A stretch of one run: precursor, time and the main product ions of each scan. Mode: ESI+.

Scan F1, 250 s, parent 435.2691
(180.106, 8) (182.063, 14) (192.084, 7) (193.090, 7) (209.080, 5) (223.169, 7) (233.076, 7) (291.190, 5) (319.143, 3) (335.182, 9) (336.188, 10) (350.228, 5) (352.103, 5) (356.178, 6) (363.698, 8) (373.226, 6) (375.151, 8) (377.186, 10) (378.216, 9) (379.212, 8) (380.252, 10) (400.089, 5) (400.236, 3) (401.714, 4) (417.249, 5) (417.283, 10) (418.266, 5) (433.215, 14) (433.249, 42) (435.275, 100)

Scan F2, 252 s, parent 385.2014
(85.064, 10) (95.048, 15) (109.097, 17) (151.070, 5) (161.052, 13) (169.121, 11) (173.098, 10) (183.098, 10) (195.106, 14) (198.127, 6) (223.093, 12) (223.131, 13) (239.113, 11) (263.144, 4) (265.200, 8) (271.031, 17) (321.204, 11) (325.053, 9) (325.212, 14) (340.224, 10) (364.125, 6) (366.210, 3) (367.295, 7) (368.118, 17) (369.135, 25) (379.218, 11) (382.441, 13) (383.201, 13) (385.202, 100)

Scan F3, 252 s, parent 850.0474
(167.066, 12) (181.054, 11) (193.089, 16) (195.065, 8) (207.069, 14) (219.141, 8) (229.134, 10) (243.102, 8) (244.112, 9) (251.132, 8) (269.941, 9) (271.096, 8) (283.096, 8) (287.157, 8) (304.935, 11) (319.193, 8) (319.927, 12) (339.941, 13) (340.128, 9) (365.136, 12) (417.151, 8) (440.152, 9) (445.154, 12) (448.222, 9) (461.019, 9) (493.146, 8) (524.302, 9) (543.967, 14) (571.251, 8) (583.998, 12) (641.240, 11) (675.981, 25) (808.003, 100) (809.006, 17) (809.060, 13) (850.057, 37)

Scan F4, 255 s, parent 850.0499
(82.040, 7) (167.070, 6) (195.104, 6) (207.076, 9) (209.081, 5) (215.130, 4) (228.912, 8) (232.062, 5) (245.944, 10) (248.922, 5) (252.172, 5) (265.069, 5) (277.053, 6) (292.919, 6) (295.053, 5) (324.206, 5) (339.122, 11) (340.916, 5) (342.105, 5) (355.125, 5) (366.085, 5) (369.118, 10) (417.150, 5) (418.156, 5) (471.939, 5) (473.102, 5) (523.967, 5) (543.970, 8) (563.974, 6) (655.984, 7) (675.977, 7) (808.000, 100) (808.979, 5) (809.032, 12) (810.006, 14) (840.338, 4)

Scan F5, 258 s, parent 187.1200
(146.961, 9) (162.909, 9) (169.126, 17) (181.128, 11) (187.118, 100)

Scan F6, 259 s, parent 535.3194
(99.080, 13) (137.057, 10) (151.074, 35) (153.054, 13) (173.133, 10) (175.097, 13) (194.087, 11) (205.090, 12) (215.120, 10) (228.962, 13) (239.123, 10) (242.124, 16) (259.096, 17) (277.144, 11) (296.099, 12) (307.152, 10) (310.169, 11) (311.219, 11) (316.134, 12) (329.132, 10) (331.182, 11) (335.184, 12) (351.181, 11) (375.381, 11) (377.179, 10) (377.968, 11) (475.297, 11) (492.254, 11) (512.140, 11) (517.288, 13) (519.317, 10) (519.347, 10) (532.284, 11) (533.268, 11) (533.319, 37) (535.320, 100)

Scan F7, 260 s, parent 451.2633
(107.084, 30) (147.079, 14) (171.103, 13) (181.055, 13) (189.107, 34) (193.077, 15) (193.117, 19) (205.032, 25) (206.074, 13) (227.127, 27) (232.141, 17) (233.151, 16) (237.220, 18) (239.132, 24) (245.140, 19) (266.220, 14) (289.166, 16) (290.180, 12) (291.120, 13) (295.151, 16) (296.160, 20) (333.174, 16) (333.211, 13) (335.185, 13) (353.184, 15) (365.248, 11) (375.187, 12) (395.158, 13) (405.200, 12) (415.237, 33) (416.244, 26) (431.284, 18) (433.250, 12) (449.243, 29) (449.343, 20) (451.268, 100)

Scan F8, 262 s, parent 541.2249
(127.077, 4) (144.113, 4) (151.070, 4) (153.053, 5) (173.074, 4) (181.053, 5) (191.143, 3) (193.165, 4) (225.115, 4) (226.084, 4) (232.923, 5) (268.163, 5) (311.182, 6) (311.218, 5) (315.147, 5) (321.139, 5) (335.085, 4) (337.109, 5) (343.135, 3) (368.455, 5) (369.146, 15) (395.160, 4) (414.177, 3) (415.111, 4) (433.941, 5) (443.262, 4) (454.944, 4) (478.271, 4) (491.205, 4) (494.122, 3) (514.345, 6) (538.309, 4) (538.362, 6) (539.274, 5) (539.342, 4) (541.225, 100)

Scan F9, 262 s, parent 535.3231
(161.133, 15) (165.136, 12) (172.016, 13) (173.112, 9) (176.782, 9) (206.094, 11) (223.140, 15) (231.140, 12) (238.068, 13) (250.160, 10) (257.109, 10) (261.164, 11) (291.151, 10) (301.194, 13) (309.165, 10) (335.182, 15) (347.167, 9) (351.155, 20) (357.128, 14) (364.122, 10) (377.219, 11) (391.208, 12) (419.125, 12) (420.237, 11) (433.133, 15) (434.255, 12) (451.176, 14) (456.282, 12) (462.131, 9) (462.277, 19) (475.279, 12) (516.272, 11) (532.323, 15) (533.213, 11) (533.315, 43) (535.329, 100)

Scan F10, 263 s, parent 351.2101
(143.068, 12) (167.106, 3) (183.078, 10) (219.171, 9) (224.091, 14) (228.038, 8) (230.149, 10) (265.139, 6) (287.128, 8) (305.184, 8) (306.249, 10) (315.163, 7) (327.156, 8) (349.154, 6) (349.211, 11) (349.240, 11) (351.211, 100)

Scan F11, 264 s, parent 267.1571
(167.117, 27) (168.111, 30) (204.124, 19) (248.244, 32) (249.154, 26) (267.156, 100)

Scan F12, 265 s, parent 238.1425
(97.989, 16) (109.100, 14) (125.127, 21) (149.134, 16) (158.971, 7) (202.995, 22) (203.101, 23) (232.085, 13) (238.146, 100)

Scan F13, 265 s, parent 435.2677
(107.071, 26) (114.088, 21) (123.044, 25) (135.115, 30) (145.118, 36) (161.095, 14) (173.086, 22) (175.110, 21) (181.068, 27) (190.085, 24) (191.067, 21) (193.123, 17) (204.105, 23) (209.086, 41) (223.127, 15) (223.172, 20) (234.080, 20) (239.167, 21) (242.095, 14) (249.142, 20) (279.154, 17) (281.132, 19) (294.012, 18) (295.179, 13) (317.161, 20) (317.217, 17) (327.165, 19) (355.229, 17) (356.191, 15) (381.197, 15) (415.333, 16) (417.258, 16) (433.187, 24) (433.214, 22) (433.251, 78) (435.274, 100)

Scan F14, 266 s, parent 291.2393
(109.102, 20) (127.107, 15) (135.113, 20) (136.123, 12) (139.041, 14) (141.101, 23) (150.989, 18) (163.146, 20) (170.161, 13) (193.122, 5) (197.158, 24) (217.119, 15) (236.060, 12) (255.147, 5) (272.116, 11) (277.114, 8) (289.309, 8) (291.242, 100)

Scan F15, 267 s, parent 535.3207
(109.060, 15) (133.084, 16) (163.116, 19) (187.120, 10) (209.152, 11) (225.133, 13) (229.149, 11) (231.135, 12) (235.133, 11) (239.090, 13) (245.979, 12) (251.125, 15) (289.095, 10) (293.133, 10) (294.190, 12) (299.940, 13) (302.105, 12) (351.147, 14) (388.294, 12) (393.216, 12) (419.146, 11) (434.235, 14) (443.157, 12) (447.287, 9) (458.290, 12) (461.293, 9) (473.248, 12) (481.342, 11) (488.321, 9) (503.291, 12) (515.311, 23) (517.317, 13) (518.314, 22) (519.347, 11) (533.311, 43) (535.318, 100)

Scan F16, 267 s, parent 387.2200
(201.043, 6) (205.153, 4) (207.075, 5) (215.163, 4) (225.118, 8) (229.159, 7) (231.171, 4) (241.100, 8) (245.071, 5) (250.057, 3) (261.050, 7) (277.179, 5) (291.198, 4) (295.210, 8) (296.102, 2) (313.131, 5) (323.221, 9) (326.113, 3) (340.279, 5) (349.199, 3) (355.137, 6) (367.244, 3) (369.252, 4) (370.022, 7) (370.264, 7) (385.197, 3) (385.277, 3) (387.216, 100)

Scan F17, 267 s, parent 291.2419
(92.054, 6) (95.082, 7) (99.077, 7) (107.065, 7) (107.082, 5) (109.013, 2) (109.103, 10) (123.082, 5) (123.115, 6) (135.111, 9) (141.105, 5) (156.090, 7) (161.132, 6) (171.150, 5) (182.121, 6) (189.162, 7) (205.185, 12) (209.157, 6) (215.052, 8) (231.211, 17) (233.216, 5) (235.185, 10) (248.238, 12) (255.151, 3) (255.212, 8) (271.174, 23) (272.143, 7) (272.177, 6) (273.127, 1) (273.176, 11) (274.032, 2) (274.099, 2) (274.208, 4) (275.153, 5) (291.241, 100)

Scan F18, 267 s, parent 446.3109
(110.070, 14) (113.073, 7) (156.076, 100) (157.081, 12) (239.135, 7) (251.160, 5) (333.201, 6) (403.155, 5)

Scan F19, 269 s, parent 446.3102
(105.066, 29) (110.071, 22) (127.109, 24) (132.098, 26) (143.108, 20) (150.005, 32) (155.104, 23) (156.076, 100) (175.144, 31) (187.110, 20) (191.105, 37) (193.114, 18) (203.070, 23) (209.155, 29) (217.962, 23) (227.127, 18) (233.086, 29) (233.119, 30) (239.125, 9) (244.159, 23) (249.110, 11) (254.138, 18) (259.152, 24) (305.224, 34) (307.227, 18) (315.101, 21) (325.201, 17) (328.232, 20) (345.141, 19) (373.148, 16) (391.246, 23) (429.216, 13) (429.252, 44) (430.251, 35) (431.196, 17) (446.308, 39)

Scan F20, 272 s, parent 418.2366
(110.073, 81) (138.058, 70) (162.066, 66) (181.043, 74) (190.136, 58) (191.101, 100) (193.087, 92) (225.109, 56) (231.073, 62) (239.098, 50) (240.230, 74) (246.144, 58) (249.139, 50) (251.178, 78) (265.190, 70) (294.145, 75) (299.188, 42) (299.212, 65) (317.159, 45) (330.126, 46) (336.219, 60) (338.129, 65) (343.185, 80) (345.244, 40) (347.222, 85) (349.222, 38) (354.221, 56) (361.230, 56) (366.183, 83) (372.223, 79) (373.244, 38) (375.217, 54) (376.281, 50) (384.082, 50) (403.281, 95) (416.197, 64)

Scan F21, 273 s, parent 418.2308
(112.983, 16) (137.078, 20) (139.052, 12) (147.119, 10) (165.088, 13) (173.112, 17) (181.051, 8) (202.063, 9) (205.051, 13) (210.105, 9) (223.075, 13) (229.087, 15) (245.111, 11) (245.147, 7) (257.058, 4) (277.126, 6) (333.170, 10) (337.163, 12) (339.280, 11) (345.189, 6) (351.223, 10) (355.082, 13) (355.117, 5) (363.251, 10) (372.240, 16) (375.215, 15) (399.237, 12) (399.346, 8) (401.346, 4) (418.230, 100)

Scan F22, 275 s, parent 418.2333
(122.039, 24) (191.070, 23) (191.118, 31) (201.160, 40) (203.109, 33) (210.065, 42) (221.114, 20) (230.145, 30) (235.095, 34) (240.064, 30) (245.146, 34) (265.162, 32) (267.178, 20) (297.245, 23) (303.186, 31) (311.199, 17) (314.203, 27) (317.142, 20) (326.390, 9) (328.237, 37) (360.229, 34) (374.150, 20) (383.184, 34) (391.236, 24) (399.224, 12) (416.240, 38) (418.234, 100)

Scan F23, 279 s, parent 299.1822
(111.079, 10) (124.087, 19) (143.076, 16) (143.089, 13) (151.077, 13) (154.134, 16) (157.124, 11) (183.103, 14) (183.173, 16) (194.199, 5) (207.187, 17) (217.071, 14) (239.126, 7) (239.236, 11) (251.114, 9) (254.246, 5) (257.247, 30) (258.252, 29) (265.155, 16) (271.156, 22) (280.244, 11) (296.119, 7) (297.225, 10) (299.180, 100)

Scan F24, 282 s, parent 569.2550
(91.053, 11) (115.051, 7) (131.043, 7) (167.116, 10) (171.136, 6) (181.088, 7) (183.124, 7) (194.103, 8) (201.088, 6) (207.092, 5) (211.136, 4) (235.175, 8) (245.073, 8) (253.105, 5) (254.208, 6) (267.147, 10) (273.164, 5) (275.164, 5) (292.079, 9) (296.123, 4) (308.106, 12) (314.313, 6) (315.163, 6) (337.107, 5) (337.201, 12) (369.174, 9) (371.128, 5) (407.180, 4) (433.250, 5) (470.959, 5) (529.108, 7) (535.285, 9) (535.370, 7) (567.317, 17) (567.357, 8) (569.252, 100)

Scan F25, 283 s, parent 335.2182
(110.071, 4) (135.113, 7) (205.124, 4) (237.147, 3) (307.182, 5) (315.282, 5) (317.215, 9) (332.259, 2) (333.206, 4) (335.218, 100)

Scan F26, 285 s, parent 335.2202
(105.067, 3) (111.058, 11) (177.093, 10) (182.085, 2) (200.937, 5) (202.114, 8) (220.177, 14) (227.170, 6) (233.185, 12) (256.204, 6) (309.056, 6) (335.218, 100)

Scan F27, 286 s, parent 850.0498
(131.048, 6) (133.983, 6) (205.195, 6) (234.091, 7) (251.118, 9) (289.140, 7) (292.935, 10) (299.925, 6) (305.164, 7) (305.188, 8) (320.278, 7) (325.156, 7) (336.072, 8) (351.179, 13) (357.944, 7) (369.209, 6) (382.148, 6) (390.272, 10) (408.118, 7) (434.945, 7) (440.710, 6) (441.989, 6) (452.967, 9) (459.304, 12) (481.270, 7) (505.274, 6) (523.948, 9) (577.370, 6) (675.978, 25) (676.005, 31) (676.973, 9) (784.382, 7) (808.005, 100) (808.987, 18) (810.018, 8) (850.044, 47)

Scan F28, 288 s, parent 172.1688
(88.982, 14) (172.171, 100)

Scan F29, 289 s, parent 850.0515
(219.145, 6) (226.102, 7) (226.995, 5) (245.930, 5) (247.939, 7) (257.110, 11) (267.015, 5) (288.292, 8) (307.102, 6) (315.944, 5) (319.930, 7) (337.108, 5) (342.144, 6) (356.173, 6) (394.067, 5) (429.944, 8) (433.249, 6) (442.250, 6) (451.968, 7) (457.254, 6) (457.951, 6) (471.966, 8) (492.301, 6) (549.281, 5) (563.957, 6) (635.439, 6) (637.960, 5) (675.987, 20) (694.004, 7) (729.455, 7) (745.375, 5) (807.914, 8) (807.999, 100) (809.006, 15) (812.356, 6) (850.054, 42)

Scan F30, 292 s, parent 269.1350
(85.098, 15) (97.102, 15) (101.060, 8) (127.112, 15) (191.177, 9) (211.208, 15) (222.075, 14) (229.217, 31) (235.163, 21) (251.237, 12) (252.113, 6) (252.237, 14) (269.137, 100)

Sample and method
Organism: Homo sapiens
MS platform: maXis
Preparation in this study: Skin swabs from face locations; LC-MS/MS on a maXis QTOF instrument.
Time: day 14, 88 hours after use
Material: facial skin swab
Treatment: Colgate facial cleanser
Title: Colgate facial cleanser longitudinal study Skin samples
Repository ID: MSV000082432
